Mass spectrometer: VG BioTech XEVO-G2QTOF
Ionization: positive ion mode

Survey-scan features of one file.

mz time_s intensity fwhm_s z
459.298 655 3.5e2 10 -
394.353 655 2.6e2 9 -
723.469 655 2.6e2 7 -
371.246 655 2.0e2 5 -
186.960 655 1.8e2 10 -
123.118 655 1.6e2 8 -
391.274 655 1.6e2 7 -
599.407 656 4.3e2 5 -
570.457 656 3.6e2 9 -
591.383 656 3.5e2 17 -
354.410 656 2.8e2 14 -
186.954 656 2.7e2 16 -
527.436 656 2.4e2 5 -
422.382 656 2.1e2 12 -
153.124 656 2.1e2 11 -
510.436 656 1.8e2 11 -
151.095 656 1.6e2 13 -
235.132 656 1.5e2 15 -
97.099 656 1.4e2 5 -
181.122 657 4.2e2 8 -
90.506 657 4.1e2 15 -
526.434 657 3.7e2 8 -
167.107 657 2.0e2 7 -
284.908 657 1.7e2 7 -
109.099 657 1.6e2 16 -
95.085 657 1.3e2 10 -
415.282 658 4.2e2 10 -
547.365 658 4.1e2 10 -
279.236 658 2.7e2 11 -
163.993 658 2.3e2 8 -
140.961 658 2.2e2 7 -
195.120 658 1.9e2 15 -
174.950 658 1.3e2 18 -
715.205 658 1.2e2 8 -
171.150 659 3.7e2 17 -
297.243 659 3.6e2 8 -
111.521 659 3.2e2 19 -
371.251 659 2.7e2 6 -
268.080 659 2.6e2 10 -
179.070 659 2.3e2 5 -
